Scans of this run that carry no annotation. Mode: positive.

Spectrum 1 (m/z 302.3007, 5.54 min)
m/z (Th)	282.277	302.304	283.279	284.289	285.294	252.269	264.267	254.277	300.288	266.282
Int.	100	41	35	24	7	6	6	5	3	3

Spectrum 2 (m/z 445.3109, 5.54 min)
m/z (Th)	445.305	369.365	331.370	443.334	280.946	419.174	157.044	205.017	379.294	273.036
Int.	100	16	15	14	11	10	10	10	9	9

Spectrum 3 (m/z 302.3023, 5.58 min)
m/z (Th)	282.277	302.303	284.291	283.280	285.295	264.268	253.268	266.281	252.267	254.281
Int.	100	82	49	34	13	7	7	6	5	5

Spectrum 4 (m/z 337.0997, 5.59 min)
m/z (Th)	337.102	133.085	294.098	250.072	124.077	200.042	187.906	236.192	311.177	194.999
Int.	100	10	5	5	5	4	4	4	4	4

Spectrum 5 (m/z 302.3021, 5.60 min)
m/z (Th)	282.277	302.302	284.292	283.279	252.267	95.085	285.292	254.281	266.283	111.116
Int.	100	83	65	35	18	13	13	13	8	5

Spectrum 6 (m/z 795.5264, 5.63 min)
m/z (Th)	795.535	793.790	724.633	292.174	329.313	86.095	357.243	373.447	138.057	324.889
Int.	100	9	9	7	7	7	6	6	6	6

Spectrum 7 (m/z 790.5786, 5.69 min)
m/z (Th)	790.582	676.539	746.071	773.543	284.243	188.217	297.105	362.963	725.003	185.075
Int.	100	42	39	39	38	31	31	30	30	29

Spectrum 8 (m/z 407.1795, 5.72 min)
m/z (Th)	407.177	144.103	360.132	173.015	194.876	173.133	352.798	232.925	136.929	305.182
Int.	100	11	11	10	10	9	8	8	8	8

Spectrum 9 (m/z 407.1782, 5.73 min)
m/z (Th)	407.181	147.110	189.034	405.235	159.093	335.297	161.105	335.061	357.920	206.039
Int.	100	11	7	7	7	7	7	7	6	6

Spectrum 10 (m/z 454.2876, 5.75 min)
m/z (Th)	313.274	314.276	393.224	301.212	207.114	432.008	99.077	398.951	433.463	156.073
Int.	100	21	15	13	12	11	10	10	10	10

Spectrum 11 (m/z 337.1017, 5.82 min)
m/z (Th)	337.100	153.015	304.826	265.206	163.111	243.096	181.123	274.897	306.057	111.119
Int.	100	7	7	6	6	6	6	5	4	4

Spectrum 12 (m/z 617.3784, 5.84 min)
m/z (Th)	617.382	277.087	525.340	245.936	540.008	331.943	558.019	247.933	393.979	526.345
Int.	100	9	8	7	5	4	3	3	3	3

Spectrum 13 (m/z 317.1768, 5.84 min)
m/z (Th)	184.048	298.309	149.057	268.299	149.012	317.179	299.307	156.036	95.086	269.304
Int.	100	70	23	22	18	17	15	13	12	12

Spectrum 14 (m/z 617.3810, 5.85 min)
m/z (Th)	617.381	245.931	277.086	525.331	540.002	393.973	413.972	331.956	455.981	244.923
Int.	100	9	7	7	5	5	5	5	4	3

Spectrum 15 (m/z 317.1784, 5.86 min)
m/z (Th)	184.049	298.308	149.058	299.314	149.013	271.153	165.038	268.298	167.018	281.297
Int.	100	60	27	14	14	13	9	8	7	7

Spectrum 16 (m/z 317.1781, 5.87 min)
m/z (Th)	298.309	149.059	184.047	280.303	299.310	268.295	317.178	301.015	297.306	156.036
Int.	100	45	40	36	27	15	15	10	9	9

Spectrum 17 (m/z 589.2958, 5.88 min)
m/z (Th)	299.135	343.161	180.102	465.211	300.135	164.920	301.144	303.166	464.214	199.123
Int.	100	55	32	20	19	17	17	17	15	14

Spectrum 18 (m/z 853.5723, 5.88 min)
m/z (Th)	853.579	387.249	402.072	352.194	303.165	392.198	773.743	305.011	435.004	340.171
Int.	100	12	11	9	9	9	9	9	9	8

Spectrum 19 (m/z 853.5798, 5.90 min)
m/z (Th)	853.576	507.073	849.673	513.068	165.040	526.358	650.559	778.132	608.975	630.144
Int.	100	8	8	8	7	6	6	6	6	6

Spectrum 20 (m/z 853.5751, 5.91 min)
m/z (Th)	853.574	243.159	728.032	439.161	308.188	126.055	180.111	745.010	520.212	765.250
Int.	100	6	6	5	4	4	4	4	3	3

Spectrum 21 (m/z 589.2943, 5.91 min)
m/z (Th)	299.137	343.163	301.150	300.136	303.163	589.297	344.160	271.144	464.204	197.099
Int.	100	79	43	28	27	21	18	18	15	13

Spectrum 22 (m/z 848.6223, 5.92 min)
m/z (Th)	848.620	813.418	350.148	184.071	453.016	547.616	415.481	756.265	117.088	243.133
Int.	100	42	37	36	35	34	33	32	30	28

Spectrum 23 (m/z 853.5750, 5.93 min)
m/z (Th)	853.576	683.784	699.391	338.023	204.084	301.161	144.099	184.059	744.960	795.679
Int.	100	5	4	3	3	3	3	3	3	3

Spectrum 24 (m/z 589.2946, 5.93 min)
m/z (Th)	299.136	301.149	180.101	303.167	343.162	464.214	466.227	589.293	465.223	302.153
Int.	100	68	62	53	30	25	20	17	12	11

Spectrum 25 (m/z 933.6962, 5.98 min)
m/z (Th)	355.212	635.447	337.201	636.447	635.366	372.961	641.457	285.037	373.226	338.193
Int.	100	84	56	29	18	17	17	15	14	14

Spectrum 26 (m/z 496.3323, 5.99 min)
m/z (Th)	184.072	496.333	125.000	313.275	337.204	185.077	478.323	437.217	353.023	279.007
Int.	100	40	8	8	7	6	5	4	4	4

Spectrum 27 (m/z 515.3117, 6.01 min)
m/z (Th)	515.312	513.304	513.242	365.023	207.985	313.274	127.116	293.071	145.095	381.165
Int.	100	16	10	9	9	9	8	8	7	7

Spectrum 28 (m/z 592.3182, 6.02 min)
m/z (Th)	301.153	180.101	303.170	299.135	343.164	466.233	302.157	300.143	344.174	273.156
Int.	100	48	41	40	28	19	15	12	12	11

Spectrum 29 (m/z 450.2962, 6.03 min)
m/z (Th)	313.270	450.293	436.281	278.282	282.280	393.247	296.287	437.522	198.055	279.288
Int.	100	58	19	18	16	10	9	9	8	8

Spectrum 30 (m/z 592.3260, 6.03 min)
m/z (Th)	301.151	303.168	180.102	302.155	299.135	343.160	304.173	466.233	590.313	300.139
Int.	100	51	49	30	27	19	18	17	12	12

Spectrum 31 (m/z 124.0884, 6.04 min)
m/z (Th)	124.087	83.058	102.972	115.962
Int.	100	7	4	4

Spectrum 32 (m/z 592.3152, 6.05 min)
m/z (Th)	301.152	180.100	299.136	303.169	466.227	302.159	343.162	592.315	467.240	257.168
Int.	100	40	38	30	22	21	16	11	8	7

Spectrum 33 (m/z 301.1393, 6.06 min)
m/z (Th)	301.137	282.282	282.310	245.192	187.120	248.009	251.938	258.007	270.282	180.092
Int.	100	19	19	7	5	5	5	5	5	4

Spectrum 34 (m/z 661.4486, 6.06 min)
m/z (Th)	661.445	651.351	427.102	365.241	659.372	507.004	505.272	611.571	223.141	381.235
Int.	100	13	11	11	10	10	10	9	8	8

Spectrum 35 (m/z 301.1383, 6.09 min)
m/z (Th)	301.138	282.310	179.145	129.100	149.012	299.314	119.084	172.937	199.024	246.082
Int.	100	27	12	10	10	9	8	8	8	8

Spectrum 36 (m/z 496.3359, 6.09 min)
m/z (Th)	496.335	184.073	104.105	124.999	313.272	98.983	223.070	308.117	105.106	494.278
Int.	100	85	43	16	14	6	6	5	5	4

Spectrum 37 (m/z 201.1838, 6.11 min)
m/z (Th)	201.182	95.087	183.173	117.089	103.072	159.955	83.085	153.945	101.095	176.962
Int.	100	14	13	11	10	10	10	9	8	7

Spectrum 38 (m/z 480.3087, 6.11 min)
m/z (Th)	339.284	480.303	275.153	439.311	447.689	120.084	462.289	376.968	162.120	293.076
Int.	100	50	21	21	16	14	13	12	11	11

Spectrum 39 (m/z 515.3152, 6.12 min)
m/z (Th)	515.312	104.109	459.244	146.984	355.215	513.324	373.143	374.196	374.239	375.187
Int.	100	15	14	9	7	7	6	5	5	5

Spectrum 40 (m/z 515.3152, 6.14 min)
m/z (Th)	515.313	459.242	513.301	104.109	513.812	337.021	396.105	453.182	175.096	179.130
Int.	100	45	16	9	9	6	6	6	6	6

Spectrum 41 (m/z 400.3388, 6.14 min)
m/z (Th)	400.339	85.028	398.325	101.093	296.294	388.044	256.964	145.082	296.756	376.197
Int.	100	26	24	7	6	6	6	5	5	5

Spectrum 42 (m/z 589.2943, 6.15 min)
m/z (Th)	299.136	301.153	303.170	180.100	300.137	466.226	589.297	464.214	343.162	304.173
Int.	100	69	58	46	27	21	20	18	17	12

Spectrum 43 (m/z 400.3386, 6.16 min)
m/z (Th)	400.340	85.026	398.327	133.063	277.969	220.091	283.255	338.681	356.209	363.042
Int.	100	15	14	4	3	3	3	3	3	3

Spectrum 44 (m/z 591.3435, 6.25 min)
m/z (Th)	299.136	303.168	180.099	300.143	301.152	304.170	343.161	464.224	344.174	302.152
Int.	100	49	42	35	34	21	21	11	10	10

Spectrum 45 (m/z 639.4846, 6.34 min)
m/z (Th)	639.484	339.220	357.229	375.238	321.204	340.221	358.234	376.235	345.240	337.100
Int.	100	99	84	38	16	16	14	11	10	7

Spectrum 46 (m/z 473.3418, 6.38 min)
m/z (Th)	473.344	233.176	399.234	171.124	371.410	193.042	429.243	133.090	428.013	321.170
Int.	100	11	8	7	7	6	6	6	6	6

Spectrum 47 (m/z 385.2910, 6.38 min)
m/z (Th)	385.291	85.028	272.995	339.228	262.058	325.109	357.242	138.023	285.173	130.050
Int.	100	10	9	7	6	6	6	5	5	5

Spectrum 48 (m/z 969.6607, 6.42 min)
m/z (Th)	969.670	881.572	577.017	965.537	472.077	496.282	539.896	759.029	916.243	586.227
Int.	100	10	9	9	8	7	7	7	7	7

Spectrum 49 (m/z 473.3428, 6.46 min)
m/z (Th)	473.337	95.085	347.125	417.235	355.201	470.401	411.219	470.285	398.158	427.180
Int.	100	9	8	8	8	8	8	7	7	7

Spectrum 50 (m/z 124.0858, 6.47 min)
m/z (Th)	124.086	113.963
Int.	100	7

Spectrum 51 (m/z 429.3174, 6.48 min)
m/z (Th)	429.315	427.358	426.361	255.158	378.143	131.087	152.152	367.283	120.102	96.092
Int.	100	43	30	7	7	6	6	6	5	5

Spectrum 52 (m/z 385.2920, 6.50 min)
m/z (Th)	385.290	103.042	141.084	141.133	131.095	305.133	346.194	383.213	165.081	284.936
Int.	100	12	12	9	9	9	8	8	7	7

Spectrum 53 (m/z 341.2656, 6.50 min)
m/z (Th)	341.267	106.051	75.046	339.251	223.152	308.837	271.102	339.100	151.004	127.081
Int.	100	15	13	12	11	11	10	10	10	9

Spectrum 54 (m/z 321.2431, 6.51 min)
m/z (Th)	321.243	89.059	298.686	266.899	160.978	200.915	275.164	159.001	161.020	269.078
Int.	100	11	10	10	9	8	7	7	7	6

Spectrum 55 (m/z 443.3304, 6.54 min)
m/z (Th)	443.337	165.093	120.049	417.813	116.075	374.177	339.213	123.042	428.279	90.979
Int.	100	10	7	6	6	6	5	5	5	5

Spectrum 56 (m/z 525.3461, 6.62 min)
m/z (Th)	525.347	341.307	155.009	342.307	104.103	106.051	184.075	506.397	222.991	215.148
Int.	100	38	16	16	15	15	14	9	9	8

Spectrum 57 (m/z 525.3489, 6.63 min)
m/z (Th)	525.352	341.308	361.183	523.350	173.019	342.302	509.398	186.121	327.161	117.089
Int.	100	13	8	8	8	8	8	7	6	6

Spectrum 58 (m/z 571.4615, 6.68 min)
m/z (Th)	371.224	571.460	569.573	90.062	133.086	372.237	553.385	89.053	221.143	283.176
Int.	100	47	32	29	28	27	22	19	19	19

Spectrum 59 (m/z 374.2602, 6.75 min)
m/z (Th)	263.236	337.201	374.258	195.122	337.285	264.236	313.239	121.100	85.025	81.066
Int.	100	89	61	50	46	42	37	34	31	30

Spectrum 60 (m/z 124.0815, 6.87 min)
m/z (Th)	83.059	95.085
Int.	100	96

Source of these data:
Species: Homo sapiens
Acquired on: impact
Sample: extract: ethanol-water (9:1); method: C18 reverse phase, ESI positive, Maxis Impact HD; clinical group: healthy; time: day 12; material: feces
Project: Malawi Legume Study
Accession: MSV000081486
